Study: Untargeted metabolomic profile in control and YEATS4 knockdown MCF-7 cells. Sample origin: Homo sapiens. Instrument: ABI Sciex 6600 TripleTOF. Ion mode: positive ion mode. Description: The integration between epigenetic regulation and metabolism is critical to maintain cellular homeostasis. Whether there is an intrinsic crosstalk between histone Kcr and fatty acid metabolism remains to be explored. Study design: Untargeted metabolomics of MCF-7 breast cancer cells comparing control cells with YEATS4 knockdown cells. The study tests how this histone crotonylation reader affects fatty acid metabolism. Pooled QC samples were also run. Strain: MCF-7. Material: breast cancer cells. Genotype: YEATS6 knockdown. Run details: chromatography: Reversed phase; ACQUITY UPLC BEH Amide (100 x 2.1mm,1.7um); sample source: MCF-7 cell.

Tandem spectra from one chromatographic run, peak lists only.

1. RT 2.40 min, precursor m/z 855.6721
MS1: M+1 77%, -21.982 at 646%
Mass | rel_int
:-: | :-:
855.663 | 1.000
833.689 | 0.406
184.084 | 0.261
796.589 | 0.156
545.294 | 0.104
770.539 | 0.104
172.154 | 0.052
177.862 | 0.052
312.148 | 0.052
338.109 | 0.052
339.294 | 0.052
341.218 | 0.052
353.396 | 0.052
357.870 | 0.052
357.973 | 0.052
376.697 | 0.052
389.318 | 0.052
396.788 | 0.052
419.232 | 0.052
445.672 | 0.052
446.518 | 0.052
451.163 | 0.052
471.147 | 0.052
504.409 | 0.052
581.185 | 0.052
598.396 | 0.052
602.211 | 0.052
637.118 | 0.052

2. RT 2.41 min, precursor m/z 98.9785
Mass | rel_int
:-: | :-:
55.020 | 1.000
81.052 | 1.000
82.035 | 0.667
41.002 | 0.333
42.037 | 0.333
43.008 | 0.333
54.041 | 0.333
56.962 | 0.333
71.063 | 0.333
71.962 | 0.333
77.959 | 0.333
97.034 | 0.333
43.983 | 0.286
48.073 | 0.286
50.020 | 0.286
51.010 | 0.286
52.003 | 0.286
55.967 | 0.286
58.008 | 0.286
58.935 | 0.286
60.983 | 0.286
61.951 | 0.286
64.929 | 0.286
65.040 | 0.286
67.045 | 0.286
68.088 | 0.286
69.081 | 0.286
72.902 | 0.286

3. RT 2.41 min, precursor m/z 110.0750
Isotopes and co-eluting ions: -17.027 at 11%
Mass | rel_int
:-: | :-:
56.050 | 1.000
93.046 | 1.000
54.035 | 0.750
66.033 | 0.500
42.010 | 0.250
43.021 | 0.250
65.040 | 0.250
67.045 | 0.250
81.050 | 0.250
82.050 | 0.250
83.064 | 0.250
89.070 | 0.250
95.039 | 0.250
41.038 | 0.214
45.949 | 0.214
47.936 | 0.214
48.071 | 0.214
50.046 | 0.214
53.040 | 0.214
54.973 | 0.214
57.976 | 0.214
61.052 | 0.214
68.041 | 0.214
69.947 | 0.214
70.070 | 0.214
71.043 | 0.214
71.984 | 0.214
75.070 | 0.214

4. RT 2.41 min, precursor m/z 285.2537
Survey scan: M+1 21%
Mass | rel_int
:-: | :-:
136.067 | 1.000
137.068 | 1.000
43.057 | 0.400
71.087 | 0.400
95.087 | 0.400
97.101 | 0.400
268.098 | 0.400
57.070 | 0.200
83.091 | 0.200
85.099 | 0.200
110.045 | 0.200
114.062 | 0.200
146.915 | 0.200
148.065 | 0.200
149.065 | 0.200
181.801 | 0.200
182.077 | 0.200
193.067 | 0.200
199.886 | 0.200
210.185 | 0.200
212.061 | 0.200
223.116 | 0.200
239.062 | 0.200
240.071 | 0.200
249.124 | 0.200
256.111 | 0.200
276.028 | 0.200
168.065 | 0.171

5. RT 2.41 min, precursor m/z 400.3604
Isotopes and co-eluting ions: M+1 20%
Mass | rel_int
:-: | :-:
85.032 | 1.000
400.360 | 0.386
60.082 | 0.130
341.285 | 0.099
239.242 | 0.043
144.107 | 0.041

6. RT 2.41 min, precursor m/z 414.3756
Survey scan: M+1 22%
Mass | rel_int
:-: | :-:
85.030 | 1.000
414.374 | 0.466
400.354 | 0.283
355.303 | 0.131
60.083 | 0.104
341.282 | 0.068

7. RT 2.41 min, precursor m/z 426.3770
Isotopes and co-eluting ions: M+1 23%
Mass | rel_int
:-: | :-:
85.030 | 1.000
426.375 | 0.906
60.083 | 0.162
367.308 | 0.053
144.107 | 0.045

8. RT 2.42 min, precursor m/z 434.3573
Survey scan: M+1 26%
Mass | rel_int
:-: | :-:
426.375 | 1.000
85.030 | 0.309
184.083 | 0.153
86.098 | 0.141
125.002 | 0.113
60.082 | 0.090
367.297 | 0.090
297.222 | 0.068
57.070 | 0.045
83.089 | 0.045
115.077 | 0.045
241.150 | 0.045
265.266 | 0.045
269.192 | 0.045

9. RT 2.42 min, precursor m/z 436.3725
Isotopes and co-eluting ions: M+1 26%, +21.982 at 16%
Mass | rel_int
:-: | :-:
436.372 | 1.000
86.098 | 0.398
184.076 | 0.205
125.004 | 0.170
434.361 | 0.106
60.083 | 0.079
71.081 | 0.053
53.911 | 0.026
92.019 | 0.026
96.950 | 0.026
104.058 | 0.026
108.045 | 0.026
112.858 | 0.026
129.956 | 0.026
135.836 | 0.026
136.028 | 0.026
139.842 | 0.026
152.085 | 0.026
154.111 | 0.026
158.105 | 0.026
160.004 | 0.026
162.959 | 0.026
166.065 | 0.026
177.109 | 0.026
205.035 | 0.026
257.104 | 0.026
276.173 | 0.026
306.288 | 0.026

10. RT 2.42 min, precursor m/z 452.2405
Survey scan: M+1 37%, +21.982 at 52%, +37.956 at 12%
Mass | rel_int
:-: | :-:
120.086 | 1.000
279.182 | 0.201
436.375 | 0.109
146.064 | 0.087
280.280 | 0.087
86.098 | 0.065
103.060 | 0.044
104.058 | 0.044
136.062 | 0.044
174.064 | 0.044

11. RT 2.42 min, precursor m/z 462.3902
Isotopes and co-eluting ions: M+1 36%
Mass | rel_int
:-: | :-:
462.390 | 1.000
184.078 | 0.923
86.096 | 0.184
125.005 | 0.184
120.086 | 0.147
341.036 | 0.147
325.000 | 0.073
429.110 | 0.073

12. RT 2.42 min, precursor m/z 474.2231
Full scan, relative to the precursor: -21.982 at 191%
Mass | rel_int
:-: | :-:
361.136 | 1.000
474.226 | 0.974
462.390 | 0.371
184.085 | 0.130
214.053 | 0.130
285.262 | 0.130
288.907 | 0.130
315.122 | 0.130
341.028 | 0.130
43.991 | 0.065
76.012 | 0.065
79.072 | 0.065
89.066 | 0.065
93.977 | 0.065
125.008 | 0.065
129.070 | 0.065
133.884 | 0.065
188.075 | 0.065
195.010 | 0.065
203.094 | 0.065
240.073 | 0.065
252.230 | 0.065
319.016 | 0.065
323.163 | 0.065
329.822 | 0.065
360.042 | 0.065
366.089 | 0.065
369.155 | 0.065

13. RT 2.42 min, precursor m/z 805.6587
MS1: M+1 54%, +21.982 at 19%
Mass | rel_int
:-: | :-:
184.080 | 1.000
805.658 | 0.534
474.214 | 0.066

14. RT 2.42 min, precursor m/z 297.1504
Mass | rel_int
:-: | :-:
123.083 | 1.000
136.066 | 1.000
238.113 | 1.000
252.203 | 1.000
47.010 | 0.500
48.927 | 0.500
76.875 | 0.500
81.049 | 0.500
88.035 | 0.500
92.059 | 0.500
102.983 | 0.500
110.949 | 0.500
121.083 | 0.500
122.056 | 0.500
124.088 | 0.500
144.065 | 0.500
149.033 | 0.500
150.026 | 0.500
151.099 | 0.500
157.131 | 0.500
176.104 | 0.500
181.142 | 0.500
187.095 | 0.500
188.196 | 0.500
194.079 | 0.500
194.193 | 0.500
195.948 | 0.500
219.918 | 0.500

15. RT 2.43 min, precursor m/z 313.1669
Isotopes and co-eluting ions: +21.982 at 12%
Mass | rel_int
:-: | :-:
120.085 | 1.000
91.059 | 0.081
103.053 | 0.061
136.067 | 0.061
83.091 | 0.041
122.075 | 0.041
123.086 | 0.041
140.950 | 0.041
166.090 | 0.041
265.115 | 0.041

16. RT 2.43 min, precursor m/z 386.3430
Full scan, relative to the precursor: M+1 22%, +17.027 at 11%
Mass | rel_int
:-: | :-:
85.029 | 1.000
386.340 | 0.290
120.086 | 0.185
327.257 | 0.185
60.082 | 0.139
136.062 | 0.093
243.256 | 0.093
317.086 | 0.093
83.080 | 0.046
84.046 | 0.046
88.056 | 0.046
91.056 | 0.046
122.083 | 0.046
127.074 | 0.046
128.139 | 0.046
129.065 | 0.046
144.106 | 0.046
144.895 | 0.046
147.080 | 0.046
149.833 | 0.046
155.025 | 0.046
168.065 | 0.046
180.067 | 0.046
183.981 | 0.046
198.771 | 0.046
207.222 | 0.046
239.086 | 0.046
241.279 | 0.046

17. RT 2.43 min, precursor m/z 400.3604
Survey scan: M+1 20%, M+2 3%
Mass | rel_int
:-: | :-:
85.030 | 1.000
400.360 | 0.382
60.083 | 0.110
341.277 | 0.102
239.244 | 0.045

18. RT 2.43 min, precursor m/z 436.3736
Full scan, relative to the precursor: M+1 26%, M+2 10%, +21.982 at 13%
Mass | rel_int
:-: | :-:
436.372 | 1.000
400.365 | 0.454
85.030 | 0.313
184.085 | 0.239
125.002 | 0.216
341.280 | 0.212
86.099 | 0.119
60.082 | 0.076
166.067 | 0.060
239.257 | 0.030

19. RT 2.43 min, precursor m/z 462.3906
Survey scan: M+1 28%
Mass | rel_int
:-: | :-:
462.390 | 1.000
184.076 | 0.829
436.378 | 0.264
125.004 | 0.229
341.031 | 0.145
86.098 | 0.143
60.083 | 0.078
429.116 | 0.078
73.047 | 0.052
136.062 | 0.052
207.036 | 0.052

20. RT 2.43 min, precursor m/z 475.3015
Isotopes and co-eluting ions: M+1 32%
Mass | rel_int
:-: | :-:
137.007 | 1.000
155.021 | 0.800
339.299 | 0.800
462.399 | 0.800
184.085 | 0.600
211.049 | 0.600
95.088 | 0.400
98.988 | 0.400
321.287 | 0.400
341.023 | 0.400
362.149 | 0.400
67.053 | 0.200
92.949 | 0.200
97.944 | 0.200
109.105 | 0.200
121.109 | 0.200
125.002 | 0.200
135.128 | 0.200
136.822 | 0.200
147.049 | 0.200
149.175 | 0.200
163.148 | 0.200
180.856 | 0.200
193.039 | 0.200
208.247 | 0.200
217.142 | 0.200
235.147 | 0.200
265.273 | 0.200

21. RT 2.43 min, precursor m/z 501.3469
Mass | rel_int
:-: | :-:
122.075 | 1.000
380.271 | 0.203
155.025 | 0.081
484.219 | 0.081
97.029 | 0.041
108.010 | 0.041
173.877 | 0.041
177.046 | 0.041
193.035 | 0.041
227.165 | 0.041
239.060 | 0.041
259.167 | 0.041
293.929 | 0.041
302.874 | 0.041
304.738 | 0.041
306.365 | 0.041
308.753 | 0.041
312.277 | 0.041
337.278 | 0.041
339.209 | 0.041
340.081 | 0.041
392.085 | 0.041
409.176 | 0.041
425.296 | 0.041
458.157 | 0.041
475.295 | 0.041
477.135 | 0.041
483.366 | 0.041

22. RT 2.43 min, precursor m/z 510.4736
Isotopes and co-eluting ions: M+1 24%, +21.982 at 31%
Mass | rel_int
:-: | :-:
339.302 | 1.000
85.029 | 0.445
184.080 | 0.222
155.014 | 0.167
60.083 | 0.111
122.076 | 0.111
349.357 | 0.111
475.298 | 0.111
491.476 | 0.111
57.074 | 0.056
59.058 | 0.056
166.080 | 0.056
173.018 | 0.056
178.922 | 0.056
181.142 | 0.056
191.819 | 0.056
192.838 | 0.056
215.196 | 0.056
216.972 | 0.056
229.047 | 0.056
241.104 | 0.056
247.244 | 0.056
265.250 | 0.056
268.925 | 0.056
269.139 | 0.056
272.702 | 0.056
283.205 | 0.056
297.212 | 0.056

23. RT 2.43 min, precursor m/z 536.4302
Mass | rel_int
:-: | :-:
281.057 | 1.000
415.053 | 0.302
184.074 | 0.211
510.484 | 0.175
147.070 | 0.140
221.088 | 0.140
223.074 | 0.140
341.028 | 0.140
503.122 | 0.140
299.066 | 0.105
326.987 | 0.105
97.106 | 0.070
104.112 | 0.070
207.050 | 0.070
339.307 | 0.070
416.050 | 0.070

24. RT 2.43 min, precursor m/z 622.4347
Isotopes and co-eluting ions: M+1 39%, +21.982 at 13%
Mass | rel_int
:-: | :-:
184.080 | 1.000
622.440 | 0.397
536.420 | 0.177
281.069 | 0.071
415.058 | 0.071
503.144 | 0.071

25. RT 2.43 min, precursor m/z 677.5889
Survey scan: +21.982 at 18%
Mass | rel_int
:-: | :-:
184.080 | 1.000
677.592 | 0.161
622.436 | 0.040

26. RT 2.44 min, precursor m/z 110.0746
Mass | rel_int
:-: | :-:
42.034 | 1.000
56.050 | 1.000
83.063 | 1.000
93.046 | 1.000
75.063 | 0.500
82.058 | 0.500
41.032 | 0.428
42.907 | 0.428
43.040 | 0.428
46.967 | 0.428
47.951 | 0.428
50.915 | 0.428
51.913 | 0.428
52.019 | 0.428
54.039 | 0.428
57.921 | 0.428
58.069 | 0.428
58.891 | 0.428
60.907 | 0.428
66.013 | 0.428
66.919 | 0.428
67.043 | 0.428
68.970 | 0.428
70.061 | 0.428
70.931 | 0.428
74.910 | 0.428
77.074 | 0.428
78.034 | 0.428

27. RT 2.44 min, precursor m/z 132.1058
Mass | rel_int
:-: | :-:
62.930 | 1.000
44.050 | 0.750
77.039 | 0.750
41.040 | 0.500
43.057 | 0.500
69.073 | 0.500
115.059 | 0.500
117.058 | 0.500
42.947 | 0.250
68.042 | 0.250
86.098 | 0.250
91.056 | 0.250
102.115 | 0.250
104.049 | 0.250
105.031 | 0.250
130.066 | 0.250
41.991 | 0.214
44.996 | 0.214
46.911 | 0.214
49.906 | 0.214
50.022 | 0.214
53.045 | 0.214
55.030 | 0.214
57.059 | 0.214
57.897 | 0.214
58.067 | 0.214
58.988 | 0.214
59.998 | 0.214

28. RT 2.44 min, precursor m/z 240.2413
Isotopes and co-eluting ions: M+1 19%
Mass | rel_int
:-: | :-:
98.979 | 1.000
240.239 | 0.750
45.037 | 0.500
55.055 | 0.500
57.074 | 0.250
69.062 | 0.250
97.995 | 0.250
108.064 | 0.250
109.101 | 0.250
112.077 | 0.250
137.961 | 0.250
180.144 | 0.250
180.951 | 0.250
202.090 | 0.250
210.906 | 0.250
234.053 | 0.250
157.073 | 0.214
157.980 | 0.214
158.160 | 0.214
160.929 | 0.214
163.920 | 0.214
164.996 | 0.214
166.080 | 0.214
168.043 | 0.214
168.932 | 0.214
169.874 | 0.214
170.066 | 0.214
171.083 | 0.214

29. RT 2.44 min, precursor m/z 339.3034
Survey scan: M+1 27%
Mass | rel_int
:-: | :-:
69.074 | 1.000
109.099 | 1.000
120.088 | 1.000
339.307 | 1.000
57.071 | 0.667
67.058 | 0.667
79.057 | 0.667
81.072 | 0.667
95.088 | 0.667
97.103 | 0.667
166.089 | 0.667
55.055 | 0.333
83.084 | 0.333
85.023 | 0.333
98.068 | 0.333
98.975 | 0.333
99.908 | 0.333
107.025 | 0.333
111.124 | 0.333
125.101 | 0.333
135.084 | 0.333
146.069 | 0.333
149.134 | 0.333
150.059 | 0.333
154.100 | 0.333
158.019 | 0.333
159.004 | 0.333
188.187 | 0.333

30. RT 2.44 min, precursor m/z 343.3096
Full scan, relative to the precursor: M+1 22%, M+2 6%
Mass | rel_int
:-: | :-:
240.243 | 1.000
70.069 | 0.045

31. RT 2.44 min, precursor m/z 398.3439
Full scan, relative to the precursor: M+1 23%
Mass | rel_int
:-: | :-:
85.030 | 1.000
398.343 | 0.288
60.082 | 0.131
339.258 | 0.047

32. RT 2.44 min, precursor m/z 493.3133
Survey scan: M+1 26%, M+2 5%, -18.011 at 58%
Mass | rel_int
:-: | :-:
339.309 | 1.000
155.016 | 0.521
398.335 | 0.355
85.030 | 0.262
81.071 | 0.119
144.102 | 0.119
265.253 | 0.119
475.307 | 0.119
55.055 | 0.080
60.083 | 0.080
95.087 | 0.080
123.119 | 0.080
157.056 | 0.080
213.041 | 0.080

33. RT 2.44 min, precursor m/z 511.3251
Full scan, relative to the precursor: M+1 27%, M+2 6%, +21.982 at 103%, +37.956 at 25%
Mass | rel_int
:-: | :-:
339.302 | 1.000
155.012 | 0.083
340.304 | 0.083
83.089 | 0.050
265.264 | 0.050
475.295 | 0.050

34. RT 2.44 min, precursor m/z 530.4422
Mass | rel_int
:-: | :-:
122.075 | 1.000
530.435 | 0.358
123.075 | 0.217
339.297 | 0.165
409.315 | 0.153
471.290 | 0.083
81.045 | 0.056
85.028 | 0.056
109.104 | 0.056
332.182 | 0.056
341.311 | 0.056
408.323 | 0.056
511.469 | 0.056

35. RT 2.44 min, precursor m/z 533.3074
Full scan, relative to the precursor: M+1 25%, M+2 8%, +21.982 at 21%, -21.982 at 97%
Mass | rel_int
:-: | :-:
533.313 | 1.000
195.007 | 0.287
339.304 | 0.124
441.250 | 0.124
122.076 | 0.074
123.085 | 0.074
176.997 | 0.074
515.300 | 0.074
530.448 | 0.074
143.025 | 0.050
269.049 | 0.050
379.298 | 0.050
409.292 | 0.050
54.995 | 0.025
88.042 | 0.025
117.070 | 0.025
121.106 | 0.025
146.957 | 0.025
148.885 | 0.025
195.158 | 0.025
227.014 | 0.025
277.197 | 0.025
340.698 | 0.025
361.288 | 0.025
389.271 | 0.025
412.329 | 0.025
434.361 | 0.025
459.261 | 0.025

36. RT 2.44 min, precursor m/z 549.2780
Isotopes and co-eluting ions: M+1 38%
Mass | rel_int
:-: | :-:
457.222 | 1.000
549.282 | 0.800
533.317 | 0.600
122.078 | 0.400
321.208 | 0.400
428.267 | 0.400
475.246 | 0.400
55.987 | 0.200
148.118 | 0.200
190.816 | 0.200
192.815 | 0.200
199.096 | 0.200
231.098 | 0.200
237.216 | 0.200
267.910 | 0.200
269.052 | 0.200
277.803 | 0.200
292.982 | 0.200
323.760 | 0.200
339.299 | 0.200
381.214 | 0.200
383.338 | 0.200
432.120 | 0.200
448.203 | 0.200
481.733 | 0.200
488.838 | 0.200
490.545 | 0.200
515.245 | 0.200

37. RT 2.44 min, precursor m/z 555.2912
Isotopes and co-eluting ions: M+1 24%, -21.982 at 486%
Mass | rel_int
:-: | :-:
555.286 | 1.000
463.230 | 0.565
83.053 | 0.283
170.099 | 0.283
457.231 | 0.283
61.940 | 0.141
95.878 | 0.141
110.072 | 0.141
115.061 | 0.141
121.108 | 0.141
136.064 | 0.141
179.201 | 0.141
180.904 | 0.141
198.999 | 0.141
208.000 | 0.141
217.955 | 0.141
228.282 | 0.141
237.288 | 0.141
268.282 | 0.141
280.876 | 0.141
357.160 | 0.141
357.763 | 0.141
360.149 | 0.141
401.280 | 0.141
414.280 | 0.141
431.895 | 0.141
452.181 | 0.141
461.260 | 0.141

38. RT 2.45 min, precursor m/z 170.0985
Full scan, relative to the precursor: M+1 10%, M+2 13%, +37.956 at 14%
Mass | rel_int
:-: | :-:
110.078 | 1.000
83.062 | 0.473
93.050 | 0.295
56.050 | 0.056
134.065 | 0.056
82.056 | 0.045

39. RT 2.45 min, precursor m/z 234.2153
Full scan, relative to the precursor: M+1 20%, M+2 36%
Mass | rel_int
:-: | :-:
111.047 | 1.000
155.075 | 0.914
83.063 | 0.784
110.072 | 0.784
173.090 | 0.784
101.062 | 0.627
136.064 | 0.627
69.069 | 0.470
88.077 | 0.470
93.046 | 0.470
161.074 | 0.470
45.036 | 0.313
55.058 | 0.313
89.061 | 0.313
106.089 | 0.313
113.063 | 0.313
118.089 | 0.313
134.065 | 0.313
145.103 | 0.313
163.062 | 0.313
191.158 | 0.313
217.109 | 0.313
227.241 | 0.313
43.018 | 0.157
58.072 | 0.157
59.961 | 0.157
82.056 | 0.157
99.039 | 0.157

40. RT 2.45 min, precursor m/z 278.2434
Mass | rel_int
:-: | :-:
216.203 | 1.000
136.061 | 0.400
186.193 | 0.400
70.068 | 0.200
86.064 | 0.200
88.079 | 0.200
102.093 | 0.200
118.842 | 0.200
119.058 | 0.200
132.010 | 0.200
137.036 | 0.200
138.023 | 0.200
143.100 | 0.200
144.923 | 0.200
146.073 | 0.200
147.075 | 0.200
151.962 | 0.200
154.160 | 0.200
166.116 | 0.200
168.090 | 0.200
174.014 | 0.200
179.992 | 0.200
188.084 | 0.200
192.017 | 0.200
200.905 | 0.200
215.076 | 0.200
230.229 | 0.200
232.176 | 0.200

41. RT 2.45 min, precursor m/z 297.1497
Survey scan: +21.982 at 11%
Mass | rel_int
:-: | :-:
238.113 | 1.000
81.045 | 0.750
122.075 | 0.750
123.085 | 0.750
205.132 | 0.750
124.091 | 0.500
136.067 | 0.500
154.046 | 0.500
160.052 | 0.500
181.115 | 0.500
196.135 | 0.500
252.212 | 0.500
297.152 | 0.500
55.057 | 0.250
57.071 | 0.250
73.930 | 0.250
109.998 | 0.250
113.097 | 0.250
114.961 | 0.250
117.044 | 0.250
119.053 | 0.250
121.077 | 0.250
125.110 | 0.250
137.086 | 0.250
140.075 | 0.250
144.050 | 0.250
156.050 | 0.250
165.982 | 0.250

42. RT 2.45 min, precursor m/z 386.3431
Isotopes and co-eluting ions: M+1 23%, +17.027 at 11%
Mass | rel_int
:-: | :-:
85.029 | 1.000
136.064 | 0.976
386.340 | 0.371
327.272 | 0.246
60.082 | 0.109
119.038 | 0.109
144.106 | 0.073
225.224 | 0.073

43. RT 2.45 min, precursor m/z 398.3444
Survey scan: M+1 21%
Mass | rel_int
:-: | :-:
85.030 | 1.000
398.340 | 0.341
60.082 | 0.108
339.265 | 0.066

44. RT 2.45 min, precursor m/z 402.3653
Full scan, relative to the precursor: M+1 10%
Mass | rel_int
:-: | :-:
85.030 | 1.000
402.362 | 0.553
398.346 | 0.424
86.034 | 0.190
136.066 | 0.163
60.080 | 0.130
87.035 | 0.130
44.052 | 0.065
61.086 | 0.065
219.214 | 0.065
237.225 | 0.065
339.268 | 0.065
342.283 | 0.065
343.290 | 0.065

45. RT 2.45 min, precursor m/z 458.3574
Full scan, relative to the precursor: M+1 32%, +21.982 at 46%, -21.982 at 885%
Mass | rel_int
:-: | :-:
458.358 | 1.000
399.283 | 0.847
86.098 | 0.438
402.378 | 0.292
46.991 | 0.146
60.085 | 0.146
81.983 | 0.146
85.027 | 0.146
101.073 | 0.146
125.007 | 0.146
135.123 | 0.146
136.066 | 0.146
147.097 | 0.146
160.005 | 0.146
174.905 | 0.146
184.087 | 0.146
232.140 | 0.146
234.871 | 0.146
240.254 | 0.146
283.707 | 0.146
285.041 | 0.146
317.058 | 0.146
343.290 | 0.146
354.935 | 0.146
355.144 | 0.146
398.085 | 0.146
407.143 | 0.146
425.862 | 0.146

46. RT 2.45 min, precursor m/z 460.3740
Mass | rel_int
:-: | :-:
460.376 | 1.000
136.062 | 0.229
184.078 | 0.229
375.185 | 0.229
125.000 | 0.152
399.275 | 0.152
458.364 | 0.152
86.098 | 0.076
89.063 | 0.076
138.050 | 0.076
139.881 | 0.076
158.921 | 0.076
182.166 | 0.076
183.192 | 0.076
187.105 | 0.076
227.052 | 0.076
228.142 | 0.076
228.854 | 0.076
250.790 | 0.076
280.826 | 0.076
289.039 | 0.076
293.141 | 0.076
297.193 | 0.076
326.205 | 0.076
332.894 | 0.076
343.714 | 0.076
359.152 | 0.076
362.224 | 0.076

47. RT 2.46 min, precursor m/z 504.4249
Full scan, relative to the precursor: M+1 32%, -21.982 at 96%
Mass | rel_int
:-: | :-:
60.083 | 1.000
85.030 | 0.750
122.076 | 0.750
445.363 | 0.500
460.385 | 0.500
67.054 | 0.250
81.073 | 0.250
83.889 | 0.250
95.095 | 0.250
96.043 | 0.250
123.080 | 0.250
140.137 | 0.250
142.115 | 0.250
144.109 | 0.250
146.984 | 0.250
151.062 | 0.250
165.144 | 0.250
171.123 | 0.250
187.009 | 0.250
188.991 | 0.250
196.117 | 0.250
197.013 | 0.250
215.790 | 0.250
240.725 | 0.250
248.220 | 0.250
299.973 | 0.250
314.820 | 0.250
338.420 | 0.250

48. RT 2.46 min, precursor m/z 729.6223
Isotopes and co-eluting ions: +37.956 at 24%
Mass | rel_int
:-: | :-:
184.080 | 1.000
729.631 | 0.785
504.434 | 0.191
86.099 | 0.127
164.086 | 0.064
184.799 | 0.064
193.186 | 0.064
199.974 | 0.064
206.259 | 0.064
248.862 | 0.064
274.203 | 0.064
281.969 | 0.064
284.161 | 0.064
307.113 | 0.064
361.427 | 0.064
401.114 | 0.064
408.744 | 0.064
424.413 | 0.064
434.290 | 0.064
448.674 | 0.064
451.004 | 0.064
459.822 | 0.064
481.378 | 0.064
492.502 | 0.064
515.513 | 0.064
523.380 | 0.064
528.327 | 0.064
535.575 | 0.064

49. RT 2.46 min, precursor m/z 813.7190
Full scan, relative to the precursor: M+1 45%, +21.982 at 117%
Mass | rel_int
:-: | :-:
184.078 | 1.000
813.716 | 0.863
729.616 | 0.419
654.504 | 0.209
728.641 | 0.209
755.569 | 0.209
175.086 | 0.105
205.869 | 0.105
217.225 | 0.105
228.172 | 0.105
249.963 | 0.105
298.359 | 0.105
315.367 | 0.105
318.376 | 0.105
325.053 | 0.105
329.674 | 0.105
353.837 | 0.105
354.131 | 0.105
358.005 | 0.105
368.256 | 0.105
380.386 | 0.105
391.128 | 0.105
394.437 | 0.105
395.247 | 0.105
419.687 | 0.105
432.319 | 0.105
456.948 | 0.105
511.183 | 0.105

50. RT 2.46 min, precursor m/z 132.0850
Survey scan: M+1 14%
Mass | rel_int
:-: | :-:
117.065 | 1.000
62.932 | 0.750
44.051 | 0.500
77.039 | 0.500
115.059 | 0.500
57.061 | 0.250
69.066 | 0.250
78.056 | 0.250
86.006 | 0.250
91.037 | 0.250
110.986 | 0.250
130.068 | 0.250
41.042 | 0.214
41.995 | 0.214
43.019 | 0.214
45.006 | 0.214
46.034 | 0.214
49.982 | 0.214
53.014 | 0.214
53.989 | 0.214
55.056 | 0.214
58.008 | 0.214
58.954 | 0.214
62.001 | 0.214
66.016 | 0.214
67.008 | 0.214
68.058 | 0.214
68.944 | 0.214

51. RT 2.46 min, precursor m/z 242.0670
Mass | rel_int
:-: | :-:
154.048 | 1.000
119.075 | 0.199
118.069 | 0.103
91.057 | 0.069
98.978 | 0.069
141.016 | 0.069
183.023 | 0.069
